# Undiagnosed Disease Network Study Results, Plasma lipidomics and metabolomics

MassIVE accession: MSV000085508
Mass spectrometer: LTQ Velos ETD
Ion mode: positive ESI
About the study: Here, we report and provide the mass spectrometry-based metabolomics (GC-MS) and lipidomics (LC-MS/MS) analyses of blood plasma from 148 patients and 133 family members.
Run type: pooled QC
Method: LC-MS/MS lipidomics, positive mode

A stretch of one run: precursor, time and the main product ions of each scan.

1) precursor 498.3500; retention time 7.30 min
{"ms2": [[480.3652, 100], [479.4001, 57], [478.3456, 4], [186.0396, 19], [185.0348, 34], [184.0578, 85]]}

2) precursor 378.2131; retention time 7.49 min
{"ms2": [[369.3725, 5], [361.3336, 84], [360.3396, 100], [343.3613, 18], [332.3422, 5], [318.2456, 15], [315.2753, 4], [311.3723, 7], [301.2986, 4], [290.2305, 11], [262.2933, 5], [248.1729, 23], [231.1414, 8], [203.2177, 8], [195.2313, 12], [193.1912, 6], [177.1539, 4], [175.1358, 6], [171.1679, 7], [169.1870, 4], [159.1529, 5], [157.1277, 31], [155.1201, 8], [142.1807, 4], [141.1490, 15], [139.1398, 7], [137.1827, 5], [123.1403, 21], [122.1053, 4], [115.1559, 23], [113.1017, 23], [111.1398, 16], [109.1217, 6], [101.1380, 19], [99.0356, 44], [97.0475, 32]]}

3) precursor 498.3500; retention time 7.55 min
{"ms2": [[498.3466, 18], [480.3362, 8], [479.3338, 4], [186.0780, 20], [185.0773, 35], [184.0737, 100], [105.1103, 12], [104.1070, 38]]}

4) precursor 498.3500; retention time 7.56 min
{"ms2": [[480.3564, 29], [479.3880, 100], [185.0745, 8], [184.1030, 24], [104.1441, 6]]}

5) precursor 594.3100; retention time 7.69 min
{"ms2": [[586.0648, 3], [577.3005, 11], [576.5026, 17], [575.5442, 18], [557.5957, 3], [536.2981, 4], [535.3159, 49], [534.3148, 100], [480.8003, 8], [478.2849, 10], [475.2190, 10], [184.0738, 5]]}

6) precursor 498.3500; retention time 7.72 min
{"ms2": [[498.3476, 28], [480.3362, 13], [186.0782, 33], [185.0775, 39], [184.0739, 100], [105.1105, 16], [104.1071, 45]]}

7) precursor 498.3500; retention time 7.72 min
{"ms2": [[498.3571, 6], [480.3851, 100], [479.4104, 97], [478.4577, 5], [186.0926, 6], [185.0715, 14], [184.0912, 36], [105.1201, 3], [104.1145, 9]]}

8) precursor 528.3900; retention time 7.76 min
{"ms2": [[528.3945, 50], [510.3839, 12], [184.0739, 100], [104.1071, 43]]}

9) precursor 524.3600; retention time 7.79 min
{"ms2": [[506.3857, 100], [505.4178, 51], [504.6136, 5], [186.1168, 5], [185.0880, 10], [184.0811, 28]]}

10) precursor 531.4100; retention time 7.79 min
{"ms2": [[513.3967, 10], [512.3944, 4], [186.0781, 22], [185.0774, 37], [184.0738, 100], [105.1103, 12], [104.1071, 42]]}

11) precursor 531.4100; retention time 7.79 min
{"ms2": [[513.4536, 88], [512.4910, 100], [511.6073, 5], [186.0729, 4], [185.0965, 11], [184.1000, 33]]}

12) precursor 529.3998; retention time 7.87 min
{"ms2": [[513.1086, 4], [512.4228, 100], [511.4963, 50], [185.0711, 5], [184.0772, 31]]}

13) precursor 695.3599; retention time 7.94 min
{"ms2": [[687.3799, 5], [686.7115, 100], [678.4479, 8], [677.4722, 33], [665.2876, 5], [663.5592, 5], [660.6517, 8], [658.6969, 7], [656.5588, 4], [654.8412, 4], [651.4429, 7], [649.3758, 4], [637.3494, 12], [635.3887, 19], [634.4015, 5], [621.3837, 4], [607.3572, 10], [581.2448, 8], [565.3044, 14], [507.2990, 6], [493.6818, 4], [491.0854, 5], [465.4514, 8], [463.3512, 4], [451.3724, 5], [439.3104, 6], [437.3642, 6], [421.2452, 7], [402.3589, 5], [395.3619, 5], [381.2717, 6], [379.3513, 4], [365.2205, 6], [351.1948, 4], [321.1626, 4], [279.0968, 4]]}

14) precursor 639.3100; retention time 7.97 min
{"ms2": [[639.3135, 16], [583.2509, 100], [582.2479, 29], [527.1882, 29], [526.1854, 16], [525.1812, 3], [395.0931, 8], [394.0909, 9], [393.0877, 5], [338.0281, 3], [337.0248, 3]]}

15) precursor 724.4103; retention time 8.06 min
{"ms2": [[716.1881, 46], [707.5602, 57], [706.5933, 100], [705.5364, 29], [692.6672, 10], [690.6655, 10], [689.4865, 28], [688.4968, 23], [675.2103, 13], [671.5745, 10], [666.6490, 27], [665.5919, 16], [664.4565, 30], [662.6124, 11], [638.5151, 12], [637.3770, 15], [636.4597, 11], [635.3643, 14], [634.3892, 15], [618.1002, 24], [603.4215, 10], [594.4872, 16], [593.6091, 17], [591.5555, 12], [574.4935, 24], [517.5199, 29], [495.4012, 11], [482.5385, 11], [480.1989, 14], [471.2253, 12], [467.3190, 11], [453.3030, 21], [451.1378, 11], [438.3118, 10], [405.3966, 10], [365.2427, 13]]}

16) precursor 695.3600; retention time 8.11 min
{"ms2": [[686.8329, 39], [682.5663, 16], [678.5565, 65], [677.4489, 100], [663.5713, 20], [659.5306, 20], [651.4680, 20], [637.5484, 24], [636.6977, 14], [635.4310, 45], [634.3321, 16], [632.3345, 16], [628.8868, 15], [621.4565, 32], [619.1615, 18], [607.4235, 30], [601.4026, 12], [597.3021, 16], [579.5938, 17], [565.4043, 29], [537.3730, 27], [523.3757, 17], [489.5216, 15], [481.3764, 13], [465.2797, 28], [463.2866, 16], [435.3563, 23], [423.3073, 12], [421.2822, 15], [407.2111, 14], [395.3162, 21], [349.2972, 18], [337.1765, 15], [307.3224, 23], [295.1775, 15], [253.1671, 12]]}

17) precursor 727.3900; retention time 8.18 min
{"ms2": [[727.3871, 41], [669.3325, 100], [613.2704, 33], [369.1812, 8]]}

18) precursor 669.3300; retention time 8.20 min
{"ms2": [[669.3337, 88], [614.2786, 3], [613.2714, 100], [557.2087, 33], [369.1837, 57], [313.1210, 11], [283.1106, 5], [181.0266, 4]]}

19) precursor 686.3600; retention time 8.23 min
{"ms2": [[669.4157, 100], [668.5671, 7], [401.1985, 5], [386.1989, 6]]}

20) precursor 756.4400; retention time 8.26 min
{"ms2": [[756.4287, 13], [754.7993, 3], [669.3326, 100], [613.2703, 46], [557.2047, 7], [391.2141, 4], [369.1822, 14], [311.2924, 4], [184.0737, 7], [138.8340, 3], [133.0860, 9]]}

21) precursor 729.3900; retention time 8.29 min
{"ms2": [[711.5754, 3], [671.3940, 100], [670.3958, 58], [669.4099, 10]]}

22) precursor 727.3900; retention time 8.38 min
{"ms2": [[727.3851, 30], [669.3325, 100], [652.7783, 4], [613.2710, 39], [557.2023, 8], [469.1088, 5], [369.1808, 9], [367.8887, 3], [267.1602, 4], [253.1073, 4], [207.2358, 4], [162.1112, 4], [137.1187, 4], [123.0404, 5]]}

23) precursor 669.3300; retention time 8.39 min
{"ms2": [[669.3333, 88], [613.2712, 100], [557.2086, 32], [369.1836, 55], [313.1209, 10], [283.1106, 4], [181.0264, 4]]}

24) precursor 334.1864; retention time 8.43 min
{"ms2": [[332.2751, 5], [317.2015, 100], [316.3063, 89], [306.3606, 4], [298.8958, 26], [288.3213, 6], [278.2575, 4], [274.2624, 15], [271.2444, 5], [267.2097, 5], [263.0941, 5], [257.1834, 9], [246.1879, 4], [243.1890, 10], [241.2728, 4], [225.2332, 4], [215.1588, 30], [206.2221, 5], [203.2430, 9], [194.1616, 5], [187.0114, 5], [171.1764, 29], [169.0622, 26], [167.2173, 16], [157.0741, 19], [155.2009, 7], [151.1840, 4], [149.0801, 12], [141.0671, 13], [137.1662, 6], [125.1268, 6], [123.1332, 12], [113.0703, 19], [111.1029, 12], [109.0900, 22], [101.1384, 25]]}

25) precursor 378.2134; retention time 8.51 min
{"ms2": [[337.2062, 5], [320.1985, 3], [319.1950, 100], [318.2113, 7], [99.0442, 5], [97.0646, 4]]}

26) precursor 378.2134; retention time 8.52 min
{"ms2": [[361.2008, 13], [360.2605, 16], [359.2652, 3], [343.2628, 6], [337.1859, 3], [320.1910, 6], [319.2039, 100], [318.2130, 5], [248.1164, 4], [195.1943, 5], [157.1278, 7], [141.1461, 4], [115.0687, 6], [113.0778, 4], [101.1216, 5], [99.0904, 8], [96.9684, 5]]}

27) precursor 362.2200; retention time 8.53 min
{"ms2": [[345.2174, 100], [344.2976, 38], [343.3908, 6], [327.2318, 10], [326.3721, 4], [321.2420, 3], [319.2141, 3], [317.2269, 4], [304.3097, 4], [303.2555, 38], [302.2315, 7], [299.2510, 4], [295.2797, 3], [285.1549, 3], [260.2770, 4], [243.1631, 6], [231.2946, 3], [215.0894, 3], [181.1204, 6], [157.0959, 11], [141.0402, 4], [123.1215, 4], [115.1475, 6], [113.0676, 7], [101.0589, 9], [99.0688, 14], [97.0840, 12]]}

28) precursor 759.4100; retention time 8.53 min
{"ms2": [[702.3636, 11], [701.3598, 36], [700.0871, 7], [639.0609, 3], [479.8694, 13], [478.8676, 14], [420.8549, 3], [419.8534, 5], [402.2134, 16], [401.2098, 100], [371.1992, 6], [301.1574, 3], [245.0945, 11], [241.0631, 7], [184.0740, 7], [133.0864, 3]]}

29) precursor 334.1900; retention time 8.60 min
{"ms2": [[317.1540, 100], [316.2602, 54], [315.3654, 5], [306.3053, 6], [299.1363, 21], [290.0259, 5], [288.2283, 8], [274.2250, 14], [273.1655, 5], [271.0908, 5], [257.0478, 5], [243.0624, 7], [215.1636, 15], [204.2060, 10], [203.1758, 5], [187.0350, 5], [171.0415, 26], [169.1713, 15], [167.1674, 12], [165.1762, 5], [157.1279, 20], [155.1898, 6], [153.0833, 7], [152.1964, 5], [149.1488, 21], [143.1556, 5], [141.0219, 8], [136.9285, 4], [131.1472, 6], [127.1406, 7], [123.1316, 14], [115.1102, 16], [113.0143, 20], [111.1042, 8], [109.0753, 11], [99.0806, 11]]}

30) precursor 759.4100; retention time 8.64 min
{"ms2": [[742.6600, 17], [741.6906, 31], [701.4751, 100], [283.3202, 13]]}

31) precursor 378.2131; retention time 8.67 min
{"ms2": [[369.8257, 7], [369.0771, 7], [361.1958, 75], [360.3579, 100], [359.3542, 18], [343.2202, 23], [342.4037, 15], [320.1141, 18], [319.1856, 74], [318.1767, 27], [290.2064, 9], [289.1027, 9], [248.1347, 16], [231.1581, 7], [196.1377, 16], [195.1051, 13], [191.1051, 9], [171.1882, 13], [159.1224, 7], [157.0567, 38], [155.1868, 9], [143.1397, 7], [142.1314, 10], [141.1271, 23], [137.0546, 10], [133.0831, 8], [125.0757, 11], [115.1279, 26], [113.0938, 24], [110.9816, 22], [109.1165, 10], [101.0504, 27], [99.0207, 48], [97.9321, 8], [97.0660, 34], [95.1268, 12]]}

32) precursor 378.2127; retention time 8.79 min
{"ms2": [[361.2942, 100], [360.3185, 78], [359.4189, 22], [343.1684, 22], [342.0841, 9], [334.3874, 7], [332.3387, 10], [325.1384, 6], [320.2428, 9], [319.2703, 27], [318.3635, 19], [290.2712, 9], [272.2959, 8], [271.1751, 6], [248.1269, 31], [237.0396, 6], [231.1819, 10], [195.1812, 18], [179.1986, 10], [171.1661, 7], [163.0110, 7], [158.9884, 13], [157.0516, 49], [143.1644, 7], [141.1009, 20], [139.0896, 8], [137.0445, 8], [133.0835, 6], [131.0430, 8], [123.0541, 26], [115.1551, 36], [113.1175, 24], [111.0513, 22], [101.1326, 26], [99.0539, 68], [97.0868, 37]]}

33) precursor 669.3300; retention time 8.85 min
{"ms2": [[669.3335, 71], [613.2712, 100], [557.2086, 39], [369.1837, 66], [313.1209, 15], [283.1105, 6], [245.0946, 4], [181.0266, 6]]}

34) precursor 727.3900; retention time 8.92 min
{"ms2": [[718.8333, 22], [710.3945, 38], [709.5807, 100], [708.8619, 37], [691.4487, 19], [669.5371, 53], [668.8439, 32], [667.5842, 69], [666.7955, 25], [651.5255, 19], [639.5497, 36], [625.3851, 23], [597.4470, 100], [595.1521, 18], [581.5005, 20], [539.3786, 25], [537.5280, 20], [523.3112, 19], [497.3397, 29], [495.4078, 24], [483.3472, 23], [481.1812, 20], [467.2630, 17], [453.1906, 18], [439.2698, 19], [425.2345, 23], [423.1375, 17], [411.1050, 23], [409.3141, 17], [383.2924, 22], [381.2181, 24], [369.2192, 20], [327.2829, 17], [325.2444, 25], [311.2541, 27], [293.1553, 19]]}

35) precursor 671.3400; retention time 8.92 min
{"ms2": [[671.3365, 100], [615.2770, 100], [614.2732, 45], [613.2648, 4], [559.2127, 24], [558.2114, 16], [371.1895, 24], [370.1870, 36], [369.1832, 24], [315.1268, 3], [314.1242, 6], [313.1205, 7], [284.2665, 6], [283.2638, 22], [181.0268, 4]]}

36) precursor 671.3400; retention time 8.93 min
{"ms2": [[654.5723, 84], [653.5841, 100], [639.4249, 5], [615.3716, 69], [614.4216, 83], [613.4608, 12], [593.4510, 9], [575.4171, 5], [559.3298, 3], [558.3223, 4], [370.2552, 4], [369.2101, 4], [284.2968, 15], [283.2936, 38]]}

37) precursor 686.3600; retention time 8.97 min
{"ms2": [[669.5140, 100], [668.5650, 9], [651.3974, 10], [459.2451, 4], [431.1903, 5], [299.2629, 3]]}

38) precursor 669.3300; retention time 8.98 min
{"ms2": [[669.3329, 83], [613.2709, 100], [557.2084, 33], [369.1836, 55], [313.1209, 12], [283.1103, 5], [181.0266, 5]]}

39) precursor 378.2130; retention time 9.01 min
{"ms2": [[361.2783, 88], [360.2633, 100], [343.2170, 22], [342.3347, 12], [327.1910, 6], [320.2206, 16], [318.2487, 11], [316.1039, 7], [315.2091, 7], [304.1280, 7], [301.1595, 7], [266.2921, 10], [248.2525, 46], [231.2024, 15], [196.1357, 8], [195.2340, 18], [191.0971, 6], [179.2197, 10], [171.1459, 9], [169.1590, 7], [164.9704, 7], [159.0775, 8], [157.1105, 33], [153.1575, 9], [142.1788, 13], [141.1467, 21], [139.1145, 12], [127.0749, 8], [123.1303, 27], [115.1283, 30], [113.0651, 30], [111.1357, 20], [109.1115, 8], [101.0250, 15], [99.0646, 41], [97.1180, 34]]}

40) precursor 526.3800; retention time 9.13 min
{"ms2": [[508.4370, 54], [507.4597, 100], [185.1151, 8], [184.0958, 25]]}
